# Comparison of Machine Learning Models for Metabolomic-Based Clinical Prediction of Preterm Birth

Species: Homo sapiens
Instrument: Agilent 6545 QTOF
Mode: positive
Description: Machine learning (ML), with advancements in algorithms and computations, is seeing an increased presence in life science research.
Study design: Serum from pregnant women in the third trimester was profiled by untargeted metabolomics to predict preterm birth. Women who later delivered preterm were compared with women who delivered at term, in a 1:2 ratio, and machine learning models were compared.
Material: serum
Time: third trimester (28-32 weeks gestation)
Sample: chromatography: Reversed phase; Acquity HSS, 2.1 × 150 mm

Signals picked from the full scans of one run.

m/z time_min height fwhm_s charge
171.150 5.92 1.0e5 3 1
193.132 5.92 9.0e4 3 1
207.099 5.93 4.7e3 11 -
199.131 5.95 2.7e4 3 1
285.167 5.95 1.1e4 4 1
233.078 5.95 6.6e3 3 1
419.261 5.96 6.2e3 9 1
333.144 5.99 5.3e3 3 1
463.287 6.05 7.8e3 9 1
213.110 6.06 6.6e3 3 -
203.104 6.06 4.5e3 4 1
199.131 6.07 2.1e5 4 1
269.137 6.09 2.3e5 4 1
229.144 6.09 2.0e4 3 1
239.089 6.12 8.2e3 3 1
507.313 6.12 7.1e3 9 1
213.110 6.17 8.6e3 4 1
551.339 6.22 5.4e3 8 1
233.115 6.23 6.2e3 5 1
595.365 6.25 4.4e3 8 1
221.115 6.26 9.5e3 4 1
205.131 6.28 9.3e3 3 1
144.139 6.29 3.4e4 3 1
267.120 6.31 1.1e4 4 1
285.131 6.42 6.2e3 4 1
180.102 6.44 7.5e4 3 1
389.251 6.44 1.8e4 6 1
134.096 6.44 6.6e3 3 1
315.178 6.45 5.7e4 5 1
293.136 6.45 1.3e4 3 1
113.963 6.52 5.0e3 91 -
237.146 6.57 9.0e3 8 1
194.119 6.58 3.0e5 4 1
148.112 6.58 2.4e4 3 1
121.089 6.58 7.0e3 4 -
521.329 6.58 4.8e3 9 -
224.128 6.61 3.7e4 3 1
233.115 6.61 1.5e4 4 1
565.355 6.61 4.7e3 9 -
255.157 6.62 9.3e3 5 1
283.152 6.62 7.8e4 4 1
609.381 6.67 4.4e3 8 1
241.178 6.67 1.2e4 3 1
327.177 6.70 1.2e4 7 1
295.152 6.74 1.0e4 4 1
263.161 6.74 9.1e3 4 1
237.110 6.78 6.8e3 8 1
144.139 6.80 2.0e4 3 1
269.136 6.84 9.1e3 4 1
311.182 6.85 1.0e4 3 1
235.131 6.92 1.9e5 6 1
225.110 6.92 3.1e4 4 1
247.092 6.92 1.4e4 3 1
185.118 6.92 7.3e3 4 1
195.138 6.92 7.1e3 6 1
141.554 6.93 9.6e3 4 -
266.173 6.94 1.7e4 3 1
237.146 6.94 1.1e4 5 1
241.120 6.95 6.5e3 3 1
213.147 6.96 5.1e3 4 -
299.110 6.98 5.2e3 3 1
447.292 7.05 1.6e4 6 1
233.115 7.05 6.4e3 3 1
261.110 7.05 5.2e3 3 1
89.507 7.07 8.4e3 90 -
213.147 7.10 7.7e4 3 1
279.156 7.10 2.2e4 4 1
315.178 7.10 2.3e4 3 1
313.134 7.18 7.4e3 4 1
297.168 7.19 1.7e6 4 1
257.175 7.19 1.1e5 3 1
275.186 7.19 1.0e5 3 1
571.345 7.19 3.8e4 3 1
593.327 7.19 3.5e4 2 1
319.149 7.19 2.3e4 3 1
177.583 7.19 1.6e4 4 2
587.309 7.19 8.1e3 3 1
294.159 7.19 7.7e3 3 2
157.070 7.19 7.2e3 4 2
201.149 7.26 8.1e3 3 1
149.570 7.26 6.1e3 4 -
238.133 7.26 6.3e3 3 2
303.111 7.26 4.7e3 4 1
265.177 7.31 7.1e3 8 -
213.146 7.34 5.6e3 4 1
207.136 7.35 9.2e4 3 1
261.111 7.35 3.9e5 4 1
395.204 7.36 3.9e4 4 1
355.143 7.37 4.7e3 3 1
227.126 7.39 1.2e5 3 1
274.274 7.39 1.5e4 3 1
303.112 7.43 2.8e4 5 1
201.149 7.43 1.6e4 4 1
320.101 7.43 4.9e3 5 -
347.209 7.44 1.2e5 3 2
238.133 7.44 1.1e5 4 2
241.141 7.44 4.2e4 4 1
521.263 7.44 3.5e4 3 1
490.222 7.44 1.5e4 3 1
246.119 7.44 9.4e3 4 2
538.253 7.44 6.7e3 3 1
188.000 7.44 6.3e3 6 -
219.160 7.44 5.9e3 4 1
127.112 7.44 5.5e3 6 1
251.126 7.45 1.3e4 5 -
131.002 7.45 4.7e3 7 -
149.570 7.46 2.1e4 7 -
281.135 7.47 4.5e3 4 1
293.136 7.50 5.3e3 4 1
237.146 7.50 2.0e4 3 -
263.161 7.51 1.4e4 4 1
283.152 7.52 6.8e4 3 1
207.135 7.56 4.9e3 4 -
158.154 7.60 4.4e3 4 1
214.121 7.61 3.2e4 3 1
192.139 7.61 3.1e4 3 1
505.334 7.65 1.5e4 6 1
286.143 7.67 1.3e4 3 1
277.141 7.68 6.3e3 4 1
355.209 7.69 8.3e4 6 1
250.178 7.72 4.5e4 8 1
279.156 7.72 1.2e4 4 1
253.141 7.72 4.8e3 4 1
259.094 7.74 5.4e3 4 1
311.183 7.74 6.4e4 3 1
208.133 7.74 1.0e4 3 1
451.230 7.76 5.1e3 3 1
255.168 7.79 2.2e4 4 1
263.161 7.79 6.8e3 7 1
158.154 7.85 2.4e4 3 1
403.265 7.90 4.9e3 10 -
447.290 7.93 4.4e3 10 -
149.515 7.95 1.1e4 4 -
178.014 7.95 4.5e3 4 2
170.028 7.95 1.1e4 4 2
241.029 7.95 9.2e3 4 1
224.074 7.97 2.2e4 4 1
407.204 7.98 1.0e5 4 1
277.141 7.99 6.2e3 7 1
271.188 8.00 1.8e4 4 1
297.167 8.07 8.3e3 4 1
407.204 8.12 2.7e4 3 1
255.157 8.13 1.1e4 4 1
299.182 8.19 5.8e3 4 1
472.302 8.20 7.8e3 3 1
263.162 8.21 2.4e4 4 1
240.121 8.23 1.4e4 4 1
299.146 8.23 9.7e3 4 1
563.376 8.23 1.1e4 7 1
220.134 8.25 6.3e5 4 1
174.129 8.25 2.0e5 4 1
409.162 8.26 6.1e4 3 1
391.209 8.29 3.2e4 3 -
325.199 8.30 6.8e4 3 1
158.962 8.32 4.4e3 129 -
172.170 8.33 8.9e3 4 1
254.121 8.36 1.5e4 3 1
391.210 8.38 4.8e5 3 1
759.428 8.38 2.3e4 2 1
263.162 8.38 1.9e4 3 1
369.227 8.38 1.4e4 3 1
386.253 8.38 1.3e4 2 1
351.216 8.38 1.1e4 3 1
204.091 8.38 7.1e3 3 2
311.146 8.38 6.9e3 6 1
277.179 8.40 8.0e3 4 1
149.024 8.41 7.7e4 3 1
177.055 8.41 2.7e4 3 1
467.167 8.41 7.5e3 3 1
245.079 8.42 3.7e5 4 1
223.097 8.42 1.8e4 3 1
151.539 8.42 1.0e4 4 2
307.048 8.42 4.5e3 4 1
299.183 8.43 7.3e3 3 1
505.334 8.46 4.4e3 10 -
222.150 8.55 5.6e5 4 1
176.144 8.55 3.5e4 3 1
461.308 8.55 5.6e3 9 -
437.193 8.60 2.4e4 3 1
417.282 8.60 4.7e3 9 1
308.126 8.62 1.3e4 3 1
286.143 8.62 8.4e3 3 1
333.166 8.62 5.0e3 4 1
277.178 8.68 3.4e4 4 1
269.172 8.68 5.5e3 4 1
311.184 8.70 2.5e5 4 1
289.201 8.70 7.0e3 4 1
383.241 8.72 1.1e5 4 1
309.160 8.76 3.0e4 3 1
621.417 8.79 7.4e3 7 1
329.229 8.79 4.7e3 5 1
391.209 8.81 1.4e5 3 1
412.321 8.85 1.9e5 5 1
409.175 8.85 1.0e5 3 1
387.192 8.85 1.0e4 3 1
194.118 8.87 4.7e3 4 1
607.402 8.94 4.7e3 10 1
323.146 8.95 5.8e3 8 1
497.271 8.95 8.6e3 4 1
425.214 8.96 2.0e4 3 1
